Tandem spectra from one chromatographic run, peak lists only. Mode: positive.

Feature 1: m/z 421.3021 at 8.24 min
149.024 36
153.057 30
158.964 25
171.066 25
254.078 28
288.923 30
375.225 33
418.260 35
419.243 56
419.277 100

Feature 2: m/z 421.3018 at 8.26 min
153.054 61
171.133 76
173.893 67
243.235 79
309.134 100
364.119 70
419.158 68
419.235 90
419.281 77
419.763 87

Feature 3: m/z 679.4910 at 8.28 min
242.925 36
270.973 42
349.274 100
350.273 57
353.228 39
358.201 49
415.928 41
495.906 39
676.456 39
677.390 38

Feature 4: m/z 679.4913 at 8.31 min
123.937 28
139.069 29
158.964 28
159.975 39
226.948 52
270.990 29
349.270 100
349.900 28
350.283 43
546.878 31

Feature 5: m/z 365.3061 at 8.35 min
149.094 58
167.104 36
179.107 36
222.159 100
223.161 35
226.952 44
237.144 49
251.164 52
263.162 52
264.162 43

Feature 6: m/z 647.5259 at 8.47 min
223.097 5
335.220 100
336.221 25
337.227 5
365.277 5

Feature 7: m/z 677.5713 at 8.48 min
177.124 9
235.130 58
236.131 20
287.137 7
335.219 81
336.227 10
365.136 9
365.266 100
366.270 25
675.462 8

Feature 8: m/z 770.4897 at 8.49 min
213.125 62
226.947 26
362.932 26
426.163 34
427.161 43
532.274 50
580.260 38
616.296 100
617.304 41
620.335 26

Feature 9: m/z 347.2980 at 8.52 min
90.976 69
134.084 81
163.147 76
204.903 69
230.161 69
304.291 71
307.374 76
331.319 73
345.144 83
345.238 100

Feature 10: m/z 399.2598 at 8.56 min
129.054 95
158.970 69
209.114 80
265.961 74
301.137 69
357.168 80
362.191 69
385.210 72
397.237 83
397.245 100

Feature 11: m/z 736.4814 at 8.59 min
191.139 18
213.123 20
356.118 10
546.112 14
546.258 100
547.260 28
548.263 20
549.256 12
566.253 9
726.670 8

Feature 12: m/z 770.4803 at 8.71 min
191.142 33
226.949 27
427.171 35
430.913 26
532.280 81
566.890 22
580.249 100
581.263 25
617.310 28
618.301 25

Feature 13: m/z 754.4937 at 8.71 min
160.966 10
374.129 14
375.133 14
412.197 11
564.139 10
564.270 100
564.326 16
565.269 40
586.315 11
752.375 12

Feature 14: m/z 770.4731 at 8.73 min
226.951 25
306.893 24
532.277 67
534.279 24
580.244 100
581.235 32
617.298 30
618.318 30
619.309 31
728.958 25

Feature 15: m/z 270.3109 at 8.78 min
95.089 78
156.964 100
158.962 76
185.130 88
200.861 85
205.935 81
209.186 71
223.173 73
231.870 61

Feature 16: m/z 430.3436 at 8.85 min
125.059 23
149.025 26
226.950 100
270.872 24
318.169 40
363.200 25
392.399 32
397.751 29
409.261 23
428.301 25

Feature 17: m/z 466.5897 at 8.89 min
138.065 30
219.092 26
259.795 27
291.897 30
330.169 25
332.858 31
434.775 28
463.296 100
463.787 47
464.305 62

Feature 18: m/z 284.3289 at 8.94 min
98.963 77
102.089 87
183.079 83
235.881 87
238.886 83
241.006 75
268.305 79
282.142 100
282.182 94
282.277 77

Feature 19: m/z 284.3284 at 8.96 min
197.081 75
215.058 88
216.924 79
224.098 100
238.259 73
242.145 94
247.237 73
265.255 87
269.310 96

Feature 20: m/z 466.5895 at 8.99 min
222.121 41
224.015 39
404.939 32
431.830 43
463.278 32
463.339 30
463.408 32
464.281 43
464.332 100
464.784 34

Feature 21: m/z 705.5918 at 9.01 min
116.055 41
117.093 48
149.086 39
226.952 100
350.209 39
363.929 45
423.280 46
498.905 44
702.387 59
703.425 40

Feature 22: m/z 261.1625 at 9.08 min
61.973 55
110.915 47
175.001 46
200.138 45
215.885 55
218.083 54
226.152 50
249.127 69
259.152 54
259.281 100

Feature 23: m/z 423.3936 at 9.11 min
177.113 76
183.116 56
226.958 82
272.943 73
321.131 58
382.402 63
401.889 65
403.247 58
421.281 100
421.359 61

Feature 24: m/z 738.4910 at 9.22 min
149.098 25
177.087 26
191.143 36
213.125 56
326.909 26
375.252 26
381.301 31
530.277 27
548.271 100
549.275 35

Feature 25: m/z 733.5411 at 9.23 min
191.146 100
213.122 47
226.952 44
269.969 41
361.270 40
529.911 45
548.279 89
698.414 84
717.427 45
718.442 68

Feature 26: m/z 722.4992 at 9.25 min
135.079 11
149.094 8
191.142 35
192.147 20
213.126 63
226.956 8
532.277 100
533.279 36
534.284 10
702.437 7

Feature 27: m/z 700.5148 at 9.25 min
135.082 15
149.094 12
163.151 6
191.143 100
192.148 25
508.281 4

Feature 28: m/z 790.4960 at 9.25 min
158.968 6
184.892 7
213.125 16
214.129 10
467.525 6
532.279 30
533.279 15
722.412 100
723.416 50
724.429 11

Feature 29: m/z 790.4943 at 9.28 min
213.125 29
420.896 11
430.961 12
532.281 37
533.283 16
722.414 100
723.423 89
724.419 13
752.485 11
787.463 13

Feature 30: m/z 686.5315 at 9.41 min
226.951 60
280.196 22
294.937 26
399.197 22
407.236 25
457.302 23
683.435 100
683.962 72
684.443 61
684.634 22

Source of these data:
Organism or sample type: Cyanobacteria
Mass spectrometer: maXis
Preparation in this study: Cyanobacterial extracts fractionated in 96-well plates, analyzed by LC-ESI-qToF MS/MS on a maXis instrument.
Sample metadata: method: LC-ESI-qToF MS/MS, maXis
Project: Cyanobacteria
